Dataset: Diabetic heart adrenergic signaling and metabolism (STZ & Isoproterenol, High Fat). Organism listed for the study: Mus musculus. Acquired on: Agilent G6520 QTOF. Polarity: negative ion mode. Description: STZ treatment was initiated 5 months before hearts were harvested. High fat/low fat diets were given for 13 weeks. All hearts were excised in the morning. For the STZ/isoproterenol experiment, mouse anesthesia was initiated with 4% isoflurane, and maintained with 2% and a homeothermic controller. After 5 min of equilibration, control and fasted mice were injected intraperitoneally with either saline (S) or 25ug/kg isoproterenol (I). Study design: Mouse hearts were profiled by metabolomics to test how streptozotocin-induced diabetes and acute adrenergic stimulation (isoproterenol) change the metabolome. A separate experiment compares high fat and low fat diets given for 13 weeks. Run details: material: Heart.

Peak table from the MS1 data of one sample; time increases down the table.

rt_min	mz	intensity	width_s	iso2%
13.71	177.899	5.8e2	46	-
13.75	473.281	7.7e2	11	-
13.75	475.289	6.0e2	7	-
13.75	164.978	5.6e2	23	-
13.75	318.149	5.6e2	22	-
13.76	828.991	1.1e3	114	-
13.76	330.920	5.9e2	9	-
13.78	116.072	6.5e2	25	-
13.78	164.837	6.1e2	10	-
13.78	673.362	6.0e2	8	-
13.80	195.907	1.1e3	66	-
13.80	515.282	8.1e2	13	-
13.80	276.051	7.0e2	46	-
13.81	211.079	6.6e2	12	-
13.81	637.345	6.5e2	15	-
13.81	459.308	6.3e2	16	-
13.81	275.106	6.1e2	9	-
13.83	339.037	8.2e2	48	-
13.83	177.037	6.6e2	4	-
13.85	603.962	8.8e2	115	-
13.86	199.805	1.0e3	28	-
13.86	155.948	7.2e2	65	-
13.88	268.902	1.0e3	82	-
13.88	503.279	1.0e3	17	-
13.88	312.908	1.0e3	24	-
13.90	116.961	9.7e2	11	-
13.90	711.939	7.2e2	24	-
13.93	219.844	8.6e2	4	-
13.96	327.024	9.2e2	26	-
13.96	263.007	7.4e2	14	-
13.96	290.904	6.4e2	20	-
13.96	172.832	5.8e2	25	-
13.98	503.282	1.2e3	6	-
13.98	176.046	9.6e2	34	-
13.98	423.278	5.9e2	18	-
13.98	448.273	5.8e2	19	-
13.99	233.042	8.3e2	7	-
14.01	209.936	8.8e2	55	-
14.01	443.139	7.5e2	7	-
14.01	505.276	6.9e2	25	-
14.01	513.291	5.8e2	10	-
14.03	188.940	9.1e2	31	-
14.03	444.243	6.4e2	31	-
14.04	416.270	1.1e3	144	-
14.04	405.158	9.0e2	11	-
14.04	462.274	7.5e2	12	-
14.04	211.079	7.0e2	18	-
14.04	408.286	6.4e2	8	-
14.06	435.282	9.2e2	9	-
14.06	195.032	7.8e2	45	-
14.06	138.940	7.5e2	19	-
14.06	259.922	7.0e2	8	-
14.06	673.370	6.7e2	13	-
14.08	603.957	1.1e3	11	-
14.08	339.032	7.8e2	11	-
14.09	635.355	9.8e2	135	-
14.09	274.882	8.8e2	48	-
14.09	365.227	5.9e2	24	-
14.09	477.284	5.7e2	4	-
14.11	260.919	5.7e2	21	-
14.16	958.238	9.9e2	6	-
14.16	515.290	7.6e2	16	-
14.16	475.301	7.1e2	32	-
14.16	607.378	5.7e2	26	-
14.18	250.978	6.8e2	18	-
14.19	278.157	7.0e2	16	-
14.19	517.286	6.6e2	12	-
14.19	164.981	6.4e2	15	-
14.21	273.883	8.3e2	10	-
14.23	711.936	7.4e2	11	-
14.23	209.937	7.1e2	11	-
14.23	582.366	6.1e2	68	-
14.24	501.269	1.0e3	16	-
14.24	390.253	9.8e2	40	-
14.24	361.190	7.1e2	14	-
14.24	491.267	6.1e2	17	-
14.26	404.229	5.8e2	17	-
14.26	350.861	5.7e2	8	-
14.29	327.019	7.7e2	10	-
14.29	476.325	6.7e2	15	-
14.31	116.930	1.1e3	134	-
14.31	515.282	9.5e2	16	-
14.31	540.259	7.7e2	5	-
14.31	211.079	6.2e2	13	-
14.31	275.222	5.8e2	14	-
14.34	404.236	8.4e2	19	-
14.34	188.940	7.0e2	19	-
14.36	233.043	1.2e3	11	-
14.36	209.934	8.2e2	8	-
14.38	463.274	1.1e3	20	-
14.38	505.271	7.0e2	25	-
14.38	366.885	6.5e2	14	-
14.38	294.892	6.4e2	16	-
14.38	93.036	5.7e2	69	-
14.39	711.945	6.4e2	44	-
14.39	531.292	6.3e2	26	-
14.39	448.278	5.8e2	8	-
14.41	116.962	1.1e3	10	-
14.41	488.278	7.7e2	10	-
14.43	195.907	1.2e3	88	-
14.43	501.264	8.5e2	9	-
14.43	276.049	6.9e2	5	-
14.44	475.296	7.7e2	14	-
14.44	270.897	7.5e2	8	-
14.44	120.039	6.7e2	76	-
14.46	463.278	1.2e3	25	-
14.46	327.024	8.4e2	17	-
14.46	263.006	7.3e2	16	-
14.46	476.323	6.9e2	18	-
14.46	290.906	6.4e2	17	-
14.46	450.304	6.1e2	14	-
14.48	293.892	6.3e2	40	-
14.49	617.349	8.1e2	63	-
14.49	289.912	7.1e2	10	-
14.49	529.289	6.9e2	14	-
14.49	155.949	6.0e2	8	-
14.49	116.072	5.9e2	47	-
14.51	257.926	7.9e2	46	-
14.51	263.009	7.4e2	8	-
14.51	444.242	6.6e2	15	-
14.51	273.883	6.5e2	39	-
14.51	259.923	6.0e2	26	-
14.51	261.128	5.8e2	18	-
14.53	233.046	9.4e2	8	-
14.56	327.020	1.1e3	7	-
14.56	274.884	9.2e2	7	-
14.56	255.825	7.9e2	14	-
14.56	306.075	6.3e2	44	-
14.59	339.032	7.3e2	19	-
14.59	470.258	6.0e2	12	-
14.59	250.982	5.6e2	51	-
14.61	275.220	5.9e2	22	-
14.61	192.911	5.7e2	37	-
14.62	155.947	7.4e2	53	-
14.62	195.032	6.6e2	28	-
14.62	637.354	6.5e2	57	-
14.64	443.138	6.4e2	19	-
14.64	591.333	6.3e2	22	-
14.64	235.925	5.7e2	25	-
14.66	390.255	1.1e3	36	-
14.66	501.265	1.0e3	40	-
14.66	617.353	6.1e2	7	-
14.67	517.284	7.2e2	17	-
14.67	221.844	6.9e2	45	-
14.69	116.963	1.1e3	10	-
14.69	475.301	7.3e2	6	-
14.69	472.257	7.2e2	19	-
14.69	529.291	5.9e2	18	-
14.71	515.292	7.4e2	6	-
14.71	432.266	7.4e2	99	-
14.71	470.252	5.9e2	6	-
14.72	120.040	5.6e2	10	-
14.74	248.974	6.9e2	31	-
14.74	293.893	6.9e2	13	-
14.76	263.006	8.8e2	25	-
14.76	233.046	8.6e2	13	-
14.76	423.270	6.6e2	17	-
14.77	1010.005	8.1e2	33	-
14.77	365.225	6.3e2	5	-
14.79	459.307	9.7e2	79	-
14.79	176.046	9.4e2	43	-
14.79	991.952	7.9e2	47	-
14.79	275.223	6.6e2	22	-
14.81	405.159	7.4e2	28	-
14.81	505.277	6.9e2	11	-
14.81	515.281	6.8e2	14	-
14.81	464.283	5.7e2	11	-
14.82	421.228	8.9e2	24	-
14.82	289.075	6.8e2	7	-
14.84	257.820	8.1e2	122	-
14.84	405.153	7.1e2	7	-
14.84	135.895	5.7e2	17	-
14.86	219.846	9.6e2	92	-
14.86	607.377	7.0e2	19	-
14.86	470.263	6.7e2	20	-
14.87	463.271	1.2e3	10	-
14.87	513.296	9.4e2	13	-
14.87	470.257	6.2e2	15	-
14.87	335.906	5.7e2	9	-
14.89	268.904	1.2e3	39	-
14.89	259.921	7.1e2	16	-
14.89	443.138	5.8e2	8	-
14.91	347.212	7.1e2	72	-
14.91	211.080	7.0e2	46	-
14.92	176.044	1.1e3	6	-
14.92	290.908	7.5e2	34	-
14.92	406.250	6.8e2	11	-
14.92	156.950	6.2e2	20	-
14.92	93.035	6.2e2	23	-
14.92	591.335	6.1e2	47	-
14.94	311.905	6.0e2	37	-
14.94	418.237	6.0e2	12	-
14.96	255.822	8.7e2	57	-
14.96	1017.960	7.9e2	80	-
14.96	299.824	6.6e2	13	-
14.96	278.154	6.1e2	60	-
14.96	347.089	5.7e2	16	-
14.97	490.300	6.8e2	8	-
14.99	517.289	5.8e2	9	-
15.01	435.279	1.1e3	13	-
15.01	473.277	8.5e2	8	-
15.02	958.222	9.7e2	5	-
15.02	263.009	8.0e2	7	-
15.02	443.132	7.8e2	11	-
15.02	691.976	6.9e2	82	-
15.04	275.104	5.9e2	19	-
15.06	673.363	8.7e2	91	-
15.06	257.926	8.3e2	37	-
15.06	505.281	8.1e2	22	-
15.06	432.273	7.7e2	12	-
15.06	477.273	6.9e2	7	-
15.06	504.296	6.6e2	21	-
15.06	391.251	5.8e2	15	-
15.11	249.036	9.0e2	20	-
15.11	444.244	6.5e2	30	-
15.11	519.116	5.8e2	32	-
15.12	441.134	1.2e3	63	-
15.12	515.287	9.8e2	76	-
15.12	132.869	8.2e2	47	-
15.12	365.225	6.7e2	21	-
15.12	364.234	6.4e2	12	-
15.12	321.197	6.0e2	25	-
15.14	283.265	1.1e3	85	-
15.14	138.941	9.7e2	29	-
15.14	289.911	7.5e2	49	-
15.14	491.277	6.1e2	6	-
15.14	939.004	6.1e2	10	-
15.17	116.963	1.1e3	31	-
15.17	306.081	7.3e2	10	-
15.17	448.268	6.2e2	18	-
15.19	473.283	1.1e3	129	-
15.19	637.346	5.8e2	12	-
15.21	491.264	9.2e2	16	-
15.21	155.946	8.0e2	8	-
15.21	347.088	6.3e2	15	-
15.22	517.282	6.7e2	47	-
15.22	405.158	6.4e2	12	-
15.24	711.940	8.5e2	46	-
15.24	211.078	7.5e2	24	-
15.25	275.109	8.3e2	14	-
15.25	304.170	6.4e2	40	-
15.27	176.046	1.1e3	80	-
15.27	462.279	8.5e2	17	-
15.27	1017.971	7.8e2	7	-
15.27	406.247	5.7e2	22	-
15.27	192.070	5.6e2	102	-
15.29	1122.021	1.0e3	98	-
15.29	617.352	7.0e2	19	-
15.30	195.812	1.2e3	53	-
15.30	476.331	8.2e2	49	-
15.30	459.311	7.9e2	10	-
15.30	270.900	7.6e2	13	-
15.30	339.034	7.1e2	17	-
15.30	195.033	6.9e2	17	-
15.32	444.238	6.6e2	10	-
15.34	259.921	7.8e2	29	-
15.34	475.303	7.7e2	17	-
15.34	347.208	6.9e2	9	-
15.35	501.265	9.6e2	9	-
15.37	435.286	1.2e3	30	-
15.37	1112.978	9.1e2	8	-
15.37	448.274	6.2e2	13	-
15.37	216.913	6.1e2	46	-
15.37	335.904	5.6e2	27	-
15.39	421.230	7.9e2	14	-
15.39	347.214	6.4e2	34	-
15.40	257.822	7.6e2	14	-
15.40	116.073	6.5e2	45	-
15.42	274.053	1.1e3	74	-
15.42	396.861	7.4e2	8	-
15.42	582.372	5.8e2	14	-
15.44	306.074	1.0e3	10	-
15.44	477.278	6.4e2	5	-
15.44	446.254	5.6e2	9	-
15.45	423.275	8.6e2	22	-
15.45	490.293	8.5e2	83	-
15.45	673.373	6.3e2	6	-
15.49	345.087	9.9e2	6	-
15.49	470.257	7.3e2	53	-
15.50	530.317	6.5e2	29	-
15.52	188.940	8.8e2	49	-
15.52	257.925	7.5e2	18	-
15.52	448.267	7.3e2	6	-
15.52	321.199	6.4e2	35	-
15.52	637.346	6.2e2	26	-
15.52	991.943	6.1e2	7	-
15.54	249.039	8.7e2	26	-
15.54	519.113	6.6e2	9	-
15.57	248.975	7.5e2	11	-
15.59	938.997	1.1e3	250	-
15.59	294.891	8.1e2	60	-
15.59	529.293	5.9e2	18	-
15.59	164.980	5.6e2	29	-
15.60	233.043	9.1e2	7	-
15.60	174.062	6.1e2	8	-
15.62	501.268	9.4e2	58	-
15.62	673.357	8.0e2	6	-
15.62	221.844	7.9e2	133	-
15.62	617.346	7.7e2	9	-
15.64	432.266	8.8e2	47	-
15.64	195.033	6.4e2	9	-
15.65	311.905	8.8e2	34	-
15.65	693.973	7.5e2	113	-
15.65	505.277	6.0e2	12	-
15.67	170.833	6.0e2	57	-
15.69	312.906	1.1e3	77	-
15.70	421.231	6.6e2	21	-
15.72	517.286	7.1e2	7	-
15.74	327.026	7.0e2	6	-
15.75	513.295	8.2e2	27	-
15.75	582.373	7.9e2	11	-
15.75	418.245	6.5e2	15	-
15.75	396.866	6.3e2	59	-
15.77	312.909	1.1e3	13	-
15.77	459.308	9.0e2	23	-
15.79	448.273	8.1e2	13	-
15.79	476.334	7.0e2	9	-
15.79	327.024	6.7e2	5	-
15.79	211.081	6.5e2	10	-
15.82	156.947	8.9e2	81	-
15.82	347.214	6.8e2	16	-
15.82	671.335	6.1e2	15	-
15.84	406.248	5.6e2	26	-
15.85	255.235	1.2e3	10	-
15.85	257.925	1.0e3	66	-
15.87	475.300	9.5e2	49	-
15.87	513.289	6.7e2	21	-
15.89	435.286	1.1e3	5	-
15.89	673.364	9.2e2	11	-
15.89	273.884	7.6e2	24	-
15.92	421.225	7.6e2	7	-
15.92	505.282	6.4e2	14	-
15.93	257.927	9.5e2	19	-
15.93	476.326	7.6e2	9	-
15.93	132.870	5.6e2	6	-
15.95	160.845	9.1e2	10	-
15.95	278.156	6.6e2	37	-
15.97	257.819	8.1e2	70	-
15.97	504.294	6.8e2	24	-
15.97	693.968	6.0e2	6	-
15.98	475.294	6.7e2	8	-
15.98	445.276	5.7e2	10	-
16.00	477.267	7.8e2	18	-
16.00	505.270	5.9e2	8	-
16.02	530.322	7.0e2	20	-
16.02	347.211	6.8e2	36	-
16.03	327.027	7.9e2	5	-
16.05	635.357	1.0e3	244	-
16.05	259.922	7.8e2	38	-
16.05	188.939	6.1e2	11	-
16.07	197.957	5.9e2	27	-
16.08	250.981	7.2e2	5	-
16.08	260.921	5.6e2	26	-
16.10	327.020	1.2e3	15	-
16.10	617.348	8.7e2	160	-
16.10	673.366	7.4e2	11	-
16.10	671.336	5.7e2	75	-
16.12	828.991	1.2e3	391	-
16.12	274.882	1.1e3	127	-
16.12	462.273	9.8e2	61	-
16.12	219.844	8.1e2	39	-
16.12	421.235	5.9e2	11	-
16.13	249.039	8.4e2	38	-
16.13	504.302	6.6e2	11	-
16.13	93.035	6.3e2	25	-
16.13	613.894	5.7e2	11	-
16.15	404.231	7.4e2	12	-
16.15	421.227	6.0e2	23	-
16.15	529.287	5.8e2	35	-
16.17	603.962	1.1e3	135	-
16.17	293.892	9.2e2	61	-
16.17	607.380	6.4e2	64	-
16.18	476.330	1.0e3	9	-
16.18	174.059	8.7e2	43	-
16.18	491.264	8.2e2	20	-
16.18	1017.965	7.5e2	51	-
16.20	448.273	7.4e2	8	-
16.22	470.255	6.8e2	10	-
16.23	488.280	1.1e3	8	-
16.23	462.280	8.8e2	9	-
16.23	138.942	7.5e2	19	-
16.23	259.924	7.2e2	8	-
16.23	517.287	6.7e2	6	-
16.23	515.290	6.7e2	6	-
16.23	335.902	5.9e2	27	-
16.25	490.293	7.2e2	13	-
16.27	120.039	7.0e2	28	-
16.27	637.350	5.8e2	12	-
16.28	249.036	7.7e2	23	-
16.30	312.910	1.0e3	6	-
16.30	416.269	9.8e2	40	-
16.30	275.223	8.6e2	15	-
16.32	488.285	1.2e3	185	-
16.32	517.279	6.4e2	9	-
16.33	441.133	1.0e3	53	-
16.33	450.306	8.8e2	44	-
16.33	289.061	6.9e2	9	-
16.35	255.820	1.0e3	8	-
16.35	418.235	6.7e2	15	-
16.35	531.306	6.1e2	18	-
